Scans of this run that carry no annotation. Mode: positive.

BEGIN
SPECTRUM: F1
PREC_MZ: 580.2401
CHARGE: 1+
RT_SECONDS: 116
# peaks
82.9152 <5>
82.9570 <5>
135.9454 <5>
222.1121 <100>
248.7464 <5>
334.7459 <7>
334.7827 <14>
334.8180 <5>
334.9234 <5>
368.0990 <5>
387.2315 <5>
423.2666 <6>
512.2308 <5>
580.2347 <23>
END

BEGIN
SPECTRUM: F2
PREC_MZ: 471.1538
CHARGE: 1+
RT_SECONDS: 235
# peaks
98.9763 <2>
158.9963 <5>
177.0066 <2>
219.0177 <2>
263.0954 <4>
281.1055 <2>
305.1058 <17>
323.1160 <46>
341.1269 <8>
365.1269 <14>
425.1477 <100>
443.1583 <2>
471.1503 <7>
END

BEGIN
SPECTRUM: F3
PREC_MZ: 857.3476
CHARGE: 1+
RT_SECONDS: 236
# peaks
305.1059 <4>
323.1162 <10>
334.6644 <2>
334.7008 <2>
365.1270 <8>
425.1477 <100>
443.1599 <2>
471.1538 <34>
END

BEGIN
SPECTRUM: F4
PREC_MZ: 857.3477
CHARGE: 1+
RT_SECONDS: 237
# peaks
82.9101 <6>
91.0096 <4>
168.8167 <5>
271.2527 <6>
323.1167 <10>
334.6516 <7>
334.7061 <5>
347.8038 <5>
365.1273 <7>
365.1970 <5>
425.1479 <100>
471.1516 <30>
555.9401 <5>
746.1818 <8>
END

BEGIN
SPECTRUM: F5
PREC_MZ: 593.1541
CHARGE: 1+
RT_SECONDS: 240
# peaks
81.0274 <4>
167.8610 <4>
219.0172 <10>
237.0274 <8>
355.0858 <8>
373.0956 <79>
385.0955 <15>
391.1059 <41>
403.1052 <29>
421.1174 <5>
457.1135 <4>
517.1381 <85>
529.1382 <8>
547.1479 <100>
END

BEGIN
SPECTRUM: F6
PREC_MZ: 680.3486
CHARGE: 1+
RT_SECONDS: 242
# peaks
140.0677 <3>
165.0910 <100>
249.0051 <2>
303.1952 <14>
321.2058 <24>
537.1264 <2>
END

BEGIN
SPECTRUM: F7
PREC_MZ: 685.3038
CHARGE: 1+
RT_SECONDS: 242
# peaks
57.9436 <5>
82.8997 <7>
82.9445 <6>
88.9143 <5>
162.8268 <6>
175.1342 <6>
190.0454 <6>
263.1662 <7>
334.6682 <11>
334.7012 <10>
523.2497 <19>
685.3027 <100>
END

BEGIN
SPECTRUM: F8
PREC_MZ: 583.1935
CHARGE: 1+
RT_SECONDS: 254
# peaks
74.9776 <3>
112.1414 <4>
287.0546 <15>
288.0586 <9>
289.0607 <16>
298.2512 <4>
301.1189 <34>
358.0163 <4>
381.2169 <4>
421.1399 <26>
451.1135 <8>
460.0129 <4>
549.3856 <4>
583.1929 <100>
END

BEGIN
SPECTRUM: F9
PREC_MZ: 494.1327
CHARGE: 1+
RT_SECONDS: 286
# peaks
158.9958 <3>
201.0072 <5>
219.0175 <30>
237.0275 <21>
261.0278 <10>
279.0392 <8>
332.0847 <3>
334.7241 <2>
367.1059 <40>
385.1165 <100>
408.1328 <7>
409.1160 <5>
427.1277 <14>
453.1065 <7>
END

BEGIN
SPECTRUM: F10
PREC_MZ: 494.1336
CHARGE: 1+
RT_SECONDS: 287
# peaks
98.9761 <3>
201.0065 <6>
219.0171 <29>
237.0279 <27>
261.0275 <10>
279.0375 <7>
367.1061 <42>
385.1165 <100>
403.1274 <5>
408.1326 <6>
409.1174 <5>
427.1264 <14>
453.1057 <9>
471.1186 <3>
END

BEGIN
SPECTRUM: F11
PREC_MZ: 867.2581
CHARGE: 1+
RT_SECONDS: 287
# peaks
219.0174 <17>
237.0284 <9>
261.0276 <21>
279.0381 <14>
334.7521 <11>
334.7867 <6>
367.1052 <37>
385.1161 <100>
409.1164 <35>
427.1262 <84>
469.1370 <19>
471.1160 <6>
529.1606 <7>
571.1666 <12>
END

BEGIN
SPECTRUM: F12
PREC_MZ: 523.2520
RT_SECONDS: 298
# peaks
233.8270 <6>
342.1797 <7>
360.1898 <15>
361.0913 <7>
413.0049 <6>
505.2388 <11>
523.2525 <100>
END

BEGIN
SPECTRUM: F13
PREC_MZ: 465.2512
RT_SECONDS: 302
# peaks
105.0184 <2>
135.1170 <3>
136.1202 <2>
287.0547 <58>
288.0580 <48>
289.0602 <100>
END

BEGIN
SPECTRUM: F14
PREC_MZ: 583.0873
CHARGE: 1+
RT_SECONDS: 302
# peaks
325.0018 <7>
343.0120 <20>
361.0226 <100>
379.0331 <27>
384.0385 <4>
385.0230 <20>
403.0329 <23>
413.0188 <5>
431.0268 <6>
441.0157 <4>
459.0236 <4>
501.0351 <3>
519.0454 <14>
537.0547 <22>
END

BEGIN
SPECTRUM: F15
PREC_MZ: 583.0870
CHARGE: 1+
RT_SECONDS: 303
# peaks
325.0007 <9>
343.0123 <18>
361.0225 <100>
379.0339 <23>
384.0396 <4>
385.0223 <19>
403.0329 <21>
413.0170 <9>
431.0275 <5>
439.0322 <3>
441.0110 <4>
459.0243 <4>
519.0436 <13>
537.0540 <22>
END

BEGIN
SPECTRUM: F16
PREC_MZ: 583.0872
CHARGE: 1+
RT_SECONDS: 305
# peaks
325.0007 <9>
334.7537 <3>
343.0121 <20>
361.0226 <100>
379.0334 <20>
384.0381 <3>
385.0229 <13>
403.0328 <21>
413.0183 <5>
431.0280 <5>
439.0349 <4>
441.0133 <4>
519.0444 <13>
537.0561 <19>
END

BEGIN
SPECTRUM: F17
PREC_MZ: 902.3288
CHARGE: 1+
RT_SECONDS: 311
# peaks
97.0288 <52>
139.0388 <95>
149.8683 <4>
157.0498 <16>
163.9179 <5>
177.0542 <27>
217.0706 <100>
287.7029 <5>
301.7748 <4>
513.0351 <5>
747.4628 <8>
747.6027 <8>
END

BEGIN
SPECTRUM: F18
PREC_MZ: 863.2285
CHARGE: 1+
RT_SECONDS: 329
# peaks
185.0119 <9>
203.0224 <10>
219.0181 <22>
237.0275 <14>
243.0179 <11>
261.0280 <21>
263.0598 <8>
281.0695 <14>
347.0801 <11>
365.0904 <55>
383.1013 <100>
407.1004 <44>
425.1111 <70>
451.0923 <30>
END

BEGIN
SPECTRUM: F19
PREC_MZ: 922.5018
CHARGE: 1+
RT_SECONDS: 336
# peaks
123.1166 <6>
127.1119 <4>
165.0909 <100>
205.1222 <12>
223.1325 <4>
237.2221 <4>
307.2640 <6>
317.7975 <3>
441.3340 <11>
459.3467 <34>
477.3570 <8>
571.9847 <3>
572.0729 <4>
END

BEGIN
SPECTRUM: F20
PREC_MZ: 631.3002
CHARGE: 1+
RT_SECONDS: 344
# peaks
158.9975 <5>
219.0179 <6>
334.8003 <6>
334.8359 <8>
334.8706 <6>
347.2253 <29>
365.2366 <42>
383.2461 <11>
407.2462 <36>
425.2564 <8>
437.2568 <7>
527.2885 <100>
545.2975 <5>
587.2105 <5>
END

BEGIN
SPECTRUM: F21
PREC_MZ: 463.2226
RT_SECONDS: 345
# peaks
191.1066 <4>
287.0547 <100>
463.2221 <99>
END

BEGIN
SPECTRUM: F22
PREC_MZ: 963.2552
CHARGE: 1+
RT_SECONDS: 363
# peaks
177.0544 <11>
260.0675 <13>
353.0858 <5>
435.1434 <100>
611.1742 <2>
END

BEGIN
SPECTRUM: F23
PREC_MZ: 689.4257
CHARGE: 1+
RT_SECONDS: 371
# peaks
127.0388 <6>
155.9610 <5>
159.0952 <5>
165.0910 <21>
189.1640 <14>
191.1798 <5>
233.1906 <8>
298.7099 <5>
360.3465 <6>
423.3612 <9>
441.3333 <9>
470.9319 <5>
483.3185 <7>
689.4225 <100>
END

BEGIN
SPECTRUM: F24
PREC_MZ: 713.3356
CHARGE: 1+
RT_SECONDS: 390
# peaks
149.1319 <7>
183.9227 <8>
202.9086 <6>
339.3839 <6>
451.8638 <6>
551.2857 <12>
713.3345 <100>
END

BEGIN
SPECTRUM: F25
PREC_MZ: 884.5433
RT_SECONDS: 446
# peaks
473.1967 <3>
474.2053 <4>
517.2238 <4>
533.2175 <19>
534.2256 <10>
545.2179 <38>
547.2331 <12>
562.2578 <8>
574.2185 <6>
605.2388 <39>
606.2460 <28>
607.2565 <5>
852.5168 <8>
884.5432 <100>
END

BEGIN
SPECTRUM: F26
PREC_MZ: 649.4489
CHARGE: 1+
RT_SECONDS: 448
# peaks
59.0499 <4>
131.1068 <5>
177.0882 <94>
193.1196 <36>
207.0988 <55>
223.1300 <100>
253.1406 <56>
269.1715 <8>
283.1506 <3>
293.1704 <2>
297.1666 <2>
299.1824 <9>
369.2236 <5>
END

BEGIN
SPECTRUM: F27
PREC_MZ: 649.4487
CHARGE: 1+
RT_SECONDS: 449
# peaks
59.0500 <4>
131.1068 <6>
177.0883 <99>
193.1195 <39>
207.0988 <56>
223.1300 <100>
251.1246 <2>
253.1405 <58>
267.1568 <2>
269.1717 <9>
283.1508 <3>
299.1822 <9>
369.2232 <6>
END

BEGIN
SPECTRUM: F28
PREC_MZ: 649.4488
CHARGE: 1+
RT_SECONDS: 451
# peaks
59.0498 <4>
131.1065 <6>
177.0882 <100>
193.1195 <34>
207.0987 <48>
223.1300 <89>
251.1256 <2>
253.1405 <54>
269.1714 <7>
283.1513 <3>
297.1668 <2>
299.1829 <8>
369.2235 <7>
END

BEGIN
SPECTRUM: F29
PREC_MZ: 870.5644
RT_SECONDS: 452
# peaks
459.2170 <3>
460.2253 <3>
492.2519 <3>
519.2386 <12>
520.2463 <9>
531.2391 <13>
533.2540 <5>
548.2781 <7>
560.2408 <2>
591.2600 <10>
592.2675 <25>
593.2751 <3>
838.5375 <4>
870.5640 <100>
END

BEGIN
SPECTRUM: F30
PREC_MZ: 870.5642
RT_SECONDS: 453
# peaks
459.2171 <4>
460.2249 <2>
492.2515 <3>
516.2531 <2>
519.2386 <13>
520.2458 <10>
531.2386 <13>
533.2547 <6>
548.2775 <7>
591.2596 <11>
592.2675 <25>
593.2746 <3>
838.5373 <4>
870.5640 <100>
END

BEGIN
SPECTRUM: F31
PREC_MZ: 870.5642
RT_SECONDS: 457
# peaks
459.2178 <3>
460.2252 <2>
492.2511 <3>
519.2386 <13>
520.2463 <9>
531.2386 <13>
533.2538 <5>
548.2775 <7>
560.2404 <2>
591.2593 <11>
592.2670 <24>
593.2733 <2>
838.5370 <3>
870.5638 <100>
END

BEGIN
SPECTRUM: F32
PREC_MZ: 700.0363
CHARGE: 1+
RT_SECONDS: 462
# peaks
119.0857 <19>
120.0888 <5>
139.0422 <3>
560.9167 <7>
572.9135 <8>
590.9260 <100>
604.9414 <22>
618.9570 <23>
636.9687 <9>
END

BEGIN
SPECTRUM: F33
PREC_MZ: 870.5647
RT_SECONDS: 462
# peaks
459.2172 <3>
460.2247 <2>
492.2521 <3>
519.2388 <13>
520.2463 <9>
531.2387 <12>
533.2537 <6>
548.2779 <7>
560.2429 <2>
591.2601 <11>
592.2672 <25>
593.2744 <4>
838.5392 <4>
870.5639 <100>
END

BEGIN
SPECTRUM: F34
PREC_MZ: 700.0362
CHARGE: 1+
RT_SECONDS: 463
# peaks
119.0857 <23>
120.0889 <8>
135.0805 <3>
560.9143 <6>
572.9139 <7>
590.9258 <100>
604.9411 <20>
618.9568 <25>
622.9491 <3>
636.9680 <11>
END

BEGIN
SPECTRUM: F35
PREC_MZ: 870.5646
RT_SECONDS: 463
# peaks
459.2177 <3>
460.2254 <3>
492.2517 <3>
519.2388 <13>
520.2465 <9>
531.2386 <13>
533.2538 <6>
548.2783 <7>
560.2427 <2>
591.2598 <11>
592.2673 <25>
593.2748 <5>
838.5385 <3>
870.5638 <100>
END

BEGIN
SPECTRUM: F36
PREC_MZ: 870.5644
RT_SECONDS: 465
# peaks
459.2174 <3>
460.2256 <2>
492.2507 <3>
519.2386 <12>
520.2466 <9>
531.2387 <12>
533.2541 <6>
548.2780 <6>
560.2419 <2>
591.2598 <10>
592.2673 <25>
593.2742 <4>
838.5374 <3>
870.5640 <100>
END

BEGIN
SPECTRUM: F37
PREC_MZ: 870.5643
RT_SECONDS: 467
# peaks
459.2171 <4>
460.2250 <3>
492.2514 <3>
519.2387 <13>
520.2462 <9>
531.2386 <13>
533.2539 <6>
548.2775 <7>
560.2415 <2>
591.2596 <11>
592.2668 <25>
593.2751 <4>
838.5376 <3>
870.5635 <100>
END

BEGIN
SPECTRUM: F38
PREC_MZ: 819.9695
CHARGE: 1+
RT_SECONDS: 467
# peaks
261.2213 <9>
262.2235 <5>
313.2738 <15>
314.2763 <8>
335.2583 <8>
692.8484 <24>
710.8587 <72>
724.8815 <5>
728.8718 <20>
738.8902 <51>
742.8889 <4>
756.9009 <100>
770.9139 <9>
774.9174 <12>
END

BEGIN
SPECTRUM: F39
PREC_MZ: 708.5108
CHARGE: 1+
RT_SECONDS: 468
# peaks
439.2020 <13>
495.2656 <90>
551.3281 <100>
607.3911 <82>
663.4531 <51>
END

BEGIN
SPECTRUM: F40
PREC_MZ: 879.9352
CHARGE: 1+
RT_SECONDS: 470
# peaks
65.9679 <4>
75.8904 <3>
207.8363 <4>
492.2203 <4>
548.3156 <5>
609.1467 <5>
752.8185 <5>
762.1378 <5>
770.8249 <20>
776.4265 <6>
788.8326 <26>
798.8568 <100>
816.8668 <22>
830.8834 <14>
END

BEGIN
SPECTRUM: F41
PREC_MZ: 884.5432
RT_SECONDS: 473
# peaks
474.2039 <3>
517.2240 <3>
533.2175 <20>
534.2244 <9>
545.2179 <36>
546.2220 <4>
547.2336 <11>
562.2567 <8>
574.2193 <5>
605.2387 <38>
606.2458 <30>
607.2537 <5>
852.5165 <9>
884.5430 <100>
END

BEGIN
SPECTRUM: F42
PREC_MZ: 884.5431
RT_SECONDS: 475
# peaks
474.2046 <3>
517.2221 <4>
533.2176 <18>
534.2244 <9>
545.2178 <37>
546.2227 <4>
547.2334 <11>
562.2567 <7>
574.2198 <5>
605.2387 <40>
606.2455 <31>
607.2545 <5>
852.5161 <8>
884.5427 <100>
END

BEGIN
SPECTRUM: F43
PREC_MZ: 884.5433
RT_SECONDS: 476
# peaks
474.2039 <3>
517.2222 <3>
533.2177 <17>
534.2250 <10>
545.2180 <35>
546.2235 <4>
547.2335 <11>
562.2570 <7>
574.2181 <5>
605.2389 <37>
606.2457 <30>
607.2545 <6>
852.5166 <7>
884.5428 <100>
END

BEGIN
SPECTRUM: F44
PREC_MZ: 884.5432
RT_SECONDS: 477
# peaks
474.2036 <3>
506.2309 <3>
533.2176 <18>
534.2255 <9>
545.2179 <36>
546.2225 <4>
547.2333 <12>
562.2570 <7>
574.2197 <5>
605.2388 <39>
606.2457 <30>
607.2549 <5>
852.5159 <7>
884.5429 <100>
END

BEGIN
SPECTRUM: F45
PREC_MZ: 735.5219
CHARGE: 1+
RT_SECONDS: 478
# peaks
59.0499 <5>
131.1069 <6>
177.0882 <79>
179.1040 <2>
193.1196 <73>
207.0987 <25>
209.1505 <4>
223.1300 <100>
239.1607 <6>
253.1404 <25>
267.1562 <3>
269.1719 <15>
309.2036 <2>
339.2130 <2>
END

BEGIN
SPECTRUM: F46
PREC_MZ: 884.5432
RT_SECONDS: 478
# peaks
474.2039 <3>
517.2234 <3>
533.2176 <18>
534.2255 <9>
545.2180 <37>
546.2233 <5>
547.2339 <12>
562.2570 <7>
574.2195 <5>
605.2390 <37>
606.2458 <30>
607.2545 <6>
852.5161 <8>
884.5431 <100>
END

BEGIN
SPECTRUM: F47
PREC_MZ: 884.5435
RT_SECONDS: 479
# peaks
473.1964 <3>
530.2303 <3>
533.2178 <18>
534.2255 <9>
545.2180 <33>
546.2220 <3>
547.2333 <10>
562.2570 <7>
574.2198 <5>
605.2390 <37>
606.2458 <29>
607.2540 <5>
852.5172 <7>
884.5429 <100>
END

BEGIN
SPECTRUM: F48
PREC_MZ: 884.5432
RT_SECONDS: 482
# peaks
474.2040 <4>
517.2228 <3>
533.2178 <19>
534.2251 <10>
545.2180 <33>
546.2229 <4>
547.2336 <12>
562.2567 <7>
574.2203 <5>
605.2392 <39>
606.2458 <31>
607.2538 <6>
852.5179 <8>
884.5428 <100>
END

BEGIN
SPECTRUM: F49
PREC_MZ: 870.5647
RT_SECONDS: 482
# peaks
459.2175 <4>
460.2256 <2>
492.2516 <3>
519.2387 <13>
520.2464 <9>
531.2386 <14>
533.2542 <6>
548.2778 <7>
560.2406 <2>
591.2596 <11>
592.2671 <26>
593.2748 <3>
838.5377 <4>
870.5639 <100>
END

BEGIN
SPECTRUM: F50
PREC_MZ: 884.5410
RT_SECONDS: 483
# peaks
133.0859 <3>
530.2307 <4>
533.2176 <19>
534.2246 <9>
545.2180 <35>
546.2222 <4>
547.2335 <12>
562.2570 <7>
574.2197 <5>
605.2391 <36>
606.2458 <29>
607.2545 <7>
852.5174 <7>
884.5432 <100>
END

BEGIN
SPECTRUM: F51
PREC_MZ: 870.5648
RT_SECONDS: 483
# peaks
459.2177 <3>
460.2251 <3>
492.2517 <3>
519.2386 <13>
520.2462 <9>
531.2387 <12>
533.2544 <5>
548.2781 <7>
560.2399 <2>
591.2597 <11>
592.2672 <25>
593.2748 <3>
838.5385 <3>
870.5640 <100>
END

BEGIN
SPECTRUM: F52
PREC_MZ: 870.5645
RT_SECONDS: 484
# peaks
459.2170 <3>
460.2253 <3>
492.2517 <3>
519.2383 <12>
520.2462 <9>
531.2385 <13>
533.2542 <5>
548.2776 <6>
560.2398 <2>
591.2598 <11>
592.2668 <25>
593.2750 <3>
838.5376 <3>
870.5635 <100>
END

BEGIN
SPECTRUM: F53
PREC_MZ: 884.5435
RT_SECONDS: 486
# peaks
474.2032 <4>
517.2222 <3>
533.2173 <19>
534.2246 <9>
545.2178 <36>
546.2216 <4>
547.2335 <12>
562.2563 <7>
574.2192 <5>
605.2388 <39>
606.2457 <31>
607.2539 <7>
852.5169 <9>
884.5427 <100>
END

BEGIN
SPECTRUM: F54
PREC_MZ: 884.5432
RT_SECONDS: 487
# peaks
474.2044 <3>
517.2233 <3>
533.2177 <19>
534.2247 <9>
545.2180 <34>
546.2233 <4>
547.2333 <11>
562.2568 <7>
574.2186 <4>
605.2392 <37>
606.2458 <29>
607.2541 <8>
852.5169 <8>
884.5430 <100>
END

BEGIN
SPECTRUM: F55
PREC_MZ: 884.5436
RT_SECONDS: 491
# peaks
474.2025 <3>
530.2294 <3>
533.2178 <20>
534.2247 <9>
545.2178 <37>
546.2216 <4>
547.2333 <13>
562.2570 <8>
574.2186 <5>
605.2388 <37>
606.2456 <29>
607.2545 <9>
852.5179 <6>
884.5425 <100>
END

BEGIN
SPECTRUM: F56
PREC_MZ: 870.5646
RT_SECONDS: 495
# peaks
459.2177 <3>
460.2252 <2>
492.2512 <3>
519.2385 <13>
520.2463 <9>
531.2386 <12>
533.2546 <6>
548.2775 <7>
560.2411 <2>
591.2599 <11>
592.2670 <25>
593.2750 <4>
838.5360 <3>
870.5638 <100>
END

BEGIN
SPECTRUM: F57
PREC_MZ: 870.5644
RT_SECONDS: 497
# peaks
459.2179 <3>
460.2245 <2>
492.2519 <3>
519.2386 <13>
520.2461 <9>
531.2386 <13>
533.2542 <6>
548.2781 <6>
560.2427 <2>
591.2595 <11>
592.2671 <25>
593.2750 <4>
838.5369 <3>
870.5638 <100>
END

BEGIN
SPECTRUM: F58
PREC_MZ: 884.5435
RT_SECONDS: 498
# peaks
474.2044 <4>
517.2219 <3>
533.2175 <17>
534.2239 <8>
545.2178 <31>
546.2214 <3>
547.2338 <12>
562.2568 <7>
574.2196 <5>
605.2389 <35>
606.2457 <28>
607.2537 <8>
852.5176 <7>
884.5425 <100>
END

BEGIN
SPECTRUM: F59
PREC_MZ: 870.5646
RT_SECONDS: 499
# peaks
459.2169 <3>
460.2246 <2>
492.2510 <3>
519.2383 <13>
520.2465 <9>
531.2386 <12>
533.2542 <6>
548.2776 <7>
560.2408 <2>
591.2595 <10>
592.2671 <24>
593.2756 <4>
838.5379 <3>
870.5637 <100>
END

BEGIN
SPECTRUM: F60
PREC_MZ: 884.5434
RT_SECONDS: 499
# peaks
517.2211 <4>
530.2322 <3>
533.2175 <18>
534.2253 <9>
545.2180 <35>
546.2224 <4>
547.2338 <13>
562.2569 <7>
574.2204 <4>
605.2390 <34>
606.2457 <29>
607.2540 <9>
852.5180 <7>
884.5429 <100>
END

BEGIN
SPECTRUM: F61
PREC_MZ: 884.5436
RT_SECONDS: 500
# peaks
473.1965 <4>
474.2031 <4>
533.2175 <18>
534.2248 <9>
545.2179 <37>
546.2219 <3>
547.2335 <14>
562.2567 <8>
574.2203 <4>
605.2391 <36>
606.2458 <30>
607.2542 <9>
852.5173 <8>
884.5430 <100>
END

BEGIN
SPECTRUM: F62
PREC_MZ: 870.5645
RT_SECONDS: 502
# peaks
459.2166 <3>
460.2251 <3>
492.2520 <3>
519.2385 <13>
520.2462 <9>
531.2386 <13>
533.2537 <6>
548.2780 <7>
560.2429 <2>
591.2601 <10>
592.2669 <25>
593.2742 <4>
838.5375 <4>
870.5636 <100>
END

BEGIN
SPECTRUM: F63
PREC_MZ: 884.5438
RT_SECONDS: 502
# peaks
474.2040 <4>
517.2244 <3>
533.2179 <19>
534.2250 <9>
545.2180 <35>
546.2230 <3>
547.2336 <12>
562.2579 <7>
574.2208 <4>
605.2391 <37>
606.2459 <30>
607.2537 <8>
852.5179 <7>
884.5430 <100>
END

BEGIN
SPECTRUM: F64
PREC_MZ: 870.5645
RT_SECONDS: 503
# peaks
459.2172 <4>
460.2256 <3>
492.2510 <3>
519.2384 <13>
520.2462 <9>
531.2385 <13>
533.2540 <6>
548.2774 <7>
560.2414 <2>
591.2595 <11>
592.2670 <24>
593.2745 <4>
838.5370 <4>
870.5635 <100>
END

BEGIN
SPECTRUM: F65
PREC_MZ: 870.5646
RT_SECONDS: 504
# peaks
459.2166 <4>
460.2257 <2>
492.2514 <3>
519.2388 <14>
520.2465 <9>
531.2387 <13>
533.2539 <6>
548.2778 <7>
560.2406 <2>
591.2596 <10>
592.2671 <25>
593.2744 <4>
838.5380 <3>
870.5637 <100>
END

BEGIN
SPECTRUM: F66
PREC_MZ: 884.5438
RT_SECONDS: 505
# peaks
474.2055 <3>
517.2223 <3>
533.2179 <17>
534.2251 <8>
545.2180 <33>
546.2224 <3>
547.2335 <11>
562.2568 <7>
574.2192 <4>
605.2389 <34>
606.2459 <25>
607.2542 <6>
852.5173 <8>
884.5431 <100>
END

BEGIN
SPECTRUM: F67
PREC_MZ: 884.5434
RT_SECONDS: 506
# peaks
474.2046 <3>
517.2239 <3>
533.2178 <20>
534.2250 <9>
545.2179 <39>
546.2236 <3>
547.2336 <12>
562.2571 <7>
574.2191 <5>
605.2390 <39>
606.2460 <29>
607.2540 <6>
852.5170 <8>
884.5430 <100>
END

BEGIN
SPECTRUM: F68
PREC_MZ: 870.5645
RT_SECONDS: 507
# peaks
459.2170 <3>
460.2267 <2>
492.2502 <3>
519.2380 <12>
520.2460 <8>
531.2388 <12>
533.2539 <6>
548.2779 <6>
591.2595 <10>
592.2673 <24>
593.2749 <5>
594.2775 <2>
838.5347 <3>
870.5639 <100>
END

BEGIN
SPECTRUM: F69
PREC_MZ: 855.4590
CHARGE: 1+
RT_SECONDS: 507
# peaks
201.0073 <6>
264.9688 <13>
282.9794 <39>
300.9897 <23>
313.2731 <19>
317.1786 <15>
335.2575 <15>
341.0201 <6>
577.2348 <100>
595.2459 <20>
599.2193 <87>
617.2296 <9>
618.2604 <7>
855.4584 <88>
END

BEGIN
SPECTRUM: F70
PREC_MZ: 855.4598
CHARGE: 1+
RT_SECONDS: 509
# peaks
264.9689 <8>
282.9793 <43>
300.9893 <23>
313.2732 <17>
317.1782 <14>
335.1884 <6>
335.2577 <9>
341.0212 <6>
577.2344 <100>
595.2446 <16>
599.2187 <82>
617.2302 <10>
618.2597 <5>
855.4589 <100>
END

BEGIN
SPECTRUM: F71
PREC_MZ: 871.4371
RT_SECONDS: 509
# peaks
298.9520 <4>
313.2733 <16>
333.1508 <21>
335.2574 <10>
336.9678 <2>
354.9778 <5>
372.9881 <13>
407.1869 <5>
533.2542 <45>
592.2679 <36>
593.2762 <100>
611.2175 <21>
615.1921 <15>
633.2018 <15>
END

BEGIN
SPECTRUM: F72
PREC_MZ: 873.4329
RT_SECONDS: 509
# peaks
313.2735 <67>
335.1511 <30>
374.9892 <64>
534.2596 <35>
535.2611 <27>
593.2756 <44>
594.2774 <100>
595.1982 <30>
595.2863 <67>
611.2177 <40>
613.2186 <79>
617.1982 <53>
635.2051 <86>
873.4362 <54>
END

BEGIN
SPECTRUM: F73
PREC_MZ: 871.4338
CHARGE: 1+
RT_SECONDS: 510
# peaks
298.9518 <25>
313.2733 <67>
333.1508 <100>
335.2582 <44>
336.9670 <12>
354.9775 <25>
372.9883 <54>
407.1879 <20>
533.2547 <37>
592.2673 <30>
593.2778 <73>
611.2173 <42>
615.1914 <30>
633.2022 <26>
END

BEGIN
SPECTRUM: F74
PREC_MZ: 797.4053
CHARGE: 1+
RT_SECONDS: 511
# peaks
226.9402 <9>
244.9521 <4>
282.9672 <18>
311.2573 <6>
333.1507 <100>
334.9340 <7>
334.9727 <6>
389.1774 <8>
463.1539 <18>
469.1433 <31>
519.1854 <4>
571.4691 <8>
632.6204 <4>
670.4674 <5>
END

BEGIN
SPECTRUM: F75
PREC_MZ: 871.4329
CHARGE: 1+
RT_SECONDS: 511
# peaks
298.9525 <20>
313.2733 <71>
333.1508 <100>
335.2581 <44>
336.9678 <13>
354.9785 <23>
372.9885 <54>
407.1888 <17>
533.2531 <21>
592.2712 <13>
593.2802 <36>
611.2186 <44>
615.1916 <24>
633.2021 <22>
END

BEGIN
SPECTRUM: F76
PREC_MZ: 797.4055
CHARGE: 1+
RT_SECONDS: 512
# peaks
82.9248 <5>
226.9398 <14>
282.9669 <18>
333.1508 <100>
333.1882 <7>
334.9434 <11>
334.9869 <12>
389.1779 <9>
463.1554 <20>
469.1454 <28>
519.1815 <5>
543.1811 <8>
571.4686 <10>
670.3993 <6>
END

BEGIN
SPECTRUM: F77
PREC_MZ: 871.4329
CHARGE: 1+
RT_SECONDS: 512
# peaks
298.9517 <20>
313.2733 <73>
333.1508 <100>
335.2576 <53>
336.9679 <15>
354.9792 <25>
372.9888 <57>
407.1872 <16>
533.2523 <17>
592.2690 <12>
593.2798 <28>
611.2194 <45>
615.1943 <31>
633.2033 <33>
END

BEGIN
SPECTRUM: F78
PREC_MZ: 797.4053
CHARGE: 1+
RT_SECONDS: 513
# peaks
226.9407 <10>
282.9664 <31>
303.0873 <7>
333.1507 <100>
334.9300 <11>
334.9706 <23>
463.1544 <14>
466.2750 <7>
469.1433 <32>
549.7183 <8>
571.4737 <13>
623.9209 <7>
670.3901 <10>
746.2997 <13>
END

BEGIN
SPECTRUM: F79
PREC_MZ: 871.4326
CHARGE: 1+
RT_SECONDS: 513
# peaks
280.9419 <13>
298.9520 <29>
313.2726 <74>
333.1505 <100>
335.2592 <47>
336.9674 <14>
354.9782 <21>
372.9883 <62>
385.2045 <12>
407.1874 <16>
593.2769 <24>
611.2192 <70>
615.1934 <26>
633.2023 <32>
END

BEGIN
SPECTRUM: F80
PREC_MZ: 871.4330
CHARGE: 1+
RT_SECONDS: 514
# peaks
280.9424 <11>
298.9509 <18>
313.2738 <75>
333.1509 <100>
335.2581 <52>
354.9771 <29>
372.9888 <55>
407.1871 <22>
533.2549 <16>
592.2650 <12>
593.2744 <19>
611.2191 <46>
615.1895 <32>
633.2037 <25>
END

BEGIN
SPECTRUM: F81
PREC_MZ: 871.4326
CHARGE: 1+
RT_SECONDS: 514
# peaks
298.9513 <19>
313.2736 <71>
333.1502 <100>
335.2564 <50>
336.9660 <14>
354.9785 <23>
372.9886 <56>
407.1873 <21>
533.2540 <10>
593.2789 <22>
611.2168 <47>
615.1931 <36>
633.2020 <29>
747.6903 <11>
END

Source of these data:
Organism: Satureja montana
Acquired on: Orbitrap Fusion
Material: leaf
Setting: botanical garden, adult live plants
Study: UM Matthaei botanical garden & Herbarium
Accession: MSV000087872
